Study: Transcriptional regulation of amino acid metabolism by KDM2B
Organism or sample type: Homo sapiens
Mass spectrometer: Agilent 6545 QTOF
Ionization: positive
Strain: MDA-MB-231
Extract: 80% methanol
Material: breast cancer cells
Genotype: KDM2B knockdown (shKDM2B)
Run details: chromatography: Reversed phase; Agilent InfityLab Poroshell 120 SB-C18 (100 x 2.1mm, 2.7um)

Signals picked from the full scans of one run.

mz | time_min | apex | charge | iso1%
264.1433 | 8.19 | 3.1e5 | 1 | 14
602.3199 | 8.19 | 1.5e5 | 3 | 135
475.2388 | 8.21 | 2.3e5 | 1 | 29
717.1108 | 8.21 | 2.0e5 | - | -
717.3616 | 8.21 | 1.8e5 | - | -
269.1377 | 8.21 | 1.6e5 | - | -
133.1010 | 8.22 | 1.0e6 | - | -
349.1212 | 8.22 | 2.0e5 | - | -
777.8826 | 8.22 | 1.5e5 | - | -
599.3458 | 8.24 | 2.3e5 | 2 | 59
257.1856 | 8.25 | 4.5e5 | - | -
735.6850 | 8.25 | 1.4e5 | - | -
306.2263 | 8.26 | 2.2e5 | 1 | 20
358.7123 | 8.26 | 1.8e5 | 2 | 32
905.2270 | 8.26 | 1.6e5 | - | -
218.1383 | 8.27 | 3.7e5 | - | -
342.2379 | 8.27 | 2.3e5 | 1 | 17
784.5284 | 8.28 | 1.8e5 | - | -
392.1613 | 8.29 | 7.2e5 | 1 | 19
529.2294 | 8.29 | 2.8e5 | 1 | 30
288.1949 | 8.29 | 2.6e5 | 1 | 26
520.3136 | 8.29 | 2.1e5 | 1 | 23
490.2846 | 8.29 | 1.9e5 | 1 | 17
179.0635 | 8.31 | 1.2e6 | 1 | 10
158.0961 | 8.31 | 4.5e5 | - | -
459.2792 | 8.31 | 4.5e5 | 1 | 23
136.0213 | 8.31 | 3.1e5 | - | -
504.3377 | 8.31 | 3.0e5 | 1 | 23
360.2008 | 8.31 | 2.7e5 | - | -
830.0008 | 8.31 | 1.6e5 | - | -
112.1121 | 8.31 | 1.6e5 | - | -
830.1992 | 8.32 | 2.6e5 | - | -
1037.5002 | 8.32 | 2.4e5 | - | -
830.6015 | 8.32 | 2.1e5 | - | -
1037.2467 | 8.32 | 2.0e5 | 2 | 85
830.3989 | 8.32 | 2.0e5 | - | -
451.2548 | 8.32 | 1.4e5 | 1 | 25
309.2821 | 8.34 | 2.4e5 | 2 | 33
213.1591 | 8.34 | 1.8e5 | - | -
316.2265 | 8.34 | 1.8e5 | - | -
419.3151 | 8.35 | 1.4e6 | 1 | 29
226.1582 | 8.35 | 4.9e5 | - | -
114.0913 | 8.35 | 3.3e5 | - | -
294.9194 | 8.35 | 2.8e5 | - | -
860.1686 | 8.35 | 2.3e5 | - | -
348.1937 | 8.35 | 2.0e5 | - | -
325.0844 | 8.35 | 1.5e5 | - | -
187.1261 | 8.37 | 1.5e6 | - | -
745.4009 | 8.37 | 9.0e5 | 3 | 104
464.3726 | 8.37 | 5.9e5 | 1 | 32
290.1957 | 8.37 | 5.6e5 | 1 | 14
559.5542 | 8.37 | 2.3e5 | 2 | 36
859.9199 | 8.37 | 2.1e5 | 2 | 79
292.1749 | 8.37 | 1.8e5 | - | -
239.2310 | 8.37 | 1.6e5 | 3 | 52
358.3422 | 8.37 | 1.4e5 | 2 | 41
948.2113 | 8.38 | 5.5e5 | 2 | 77
948.4619 | 8.38 | 4.9e5 | 1 | 18
313.1535 | 8.38 | 3.3e5 | - | -
758.9732 | 8.38 | 3.0e5 | - | -
947.9620 | 8.38 | 2.6e5 | - | -
758.7710 | 8.38 | 2.5e5 | - | -
948.9630 | 8.38 | 2.5e5 | - | -
182.1900 | 8.38 | 2.1e5 | - | -
759.1719 | 8.38 | 2.0e5 | - | -
559.3034 | 8.38 | 1.9e5 | 2 | 81
391.2839 | 8.38 | 1.4e5 | - | -
121.1012 | 8.38 | 1.4e5 | - | -
546.3078 | 8.39 | 3.1e5 | 2 | 68
186.1119 | 8.39 | 1.8e5 | - | -
153.0907 | 8.40 | 1.9e5 | - | -
86.0969 | 8.41 | 2.3e5 | - | -
460.1193 | 8.41 | 2.3e5 | 1 | 26
555.6443 | 8.41 | 1.5e5 | 3 | 77
448.9342 | 8.42 | 2.6e5 | 2 | 63
276.1437 | 8.44 | 5.9e5 | 1 | 16
299.9596 | 8.44 | 5.8e5 | - | -
438.2298 | 8.44 | 3.6e5 | 1 | 27
563.3146 | 8.44 | 2.4e5 | 1 | 41
466.2624 | 8.44 | 2.2e5 | 1 | 24
684.7845 | 8.44 | 1.8e5 | 2 | 57
220.2116 | 8.44 | 1.5e5 | - | -
94.0655 | 8.44 | 1.5e5 | - | -
692.7832 | 8.44 | 1.5e5 | 2 | 71
785.3399 | 8.44 | 1.5e5 | 1 | 28
168.1744 | 8.44 | 1.4e5 | - | -
304.1746 | 8.45 | 7.0e5 | 1 | 16
329.8136 | 8.45 | 1.8e5 | 2 | 46
129.0908 | 8.45 | 1.5e5 | - | -
192.1225 | 8.46 | 4.1e5 | - | -
204.1226 | 8.47 | 1.1e6 | 1 | 9
175.9847 | 8.47 | 6.4e5 | - | -
203.1273 | 8.47 | 2.8e5 | - | -
176.1430 | 8.47 | 2.2e5 | - | -
201.1118 | 8.47 | 2.0e5 | - | -
300.2947 | 8.47 | 1.9e5 | - | -
774.3934 | 8.47 | 1.9e5 | - | -
189.1116 | 8.47 | 1.5e5 | - | -
560.3273 | 8.48 | 1.9e5 | 1 | 32
774.1415 | 8.48 | 1.5e5 | 2 | 59
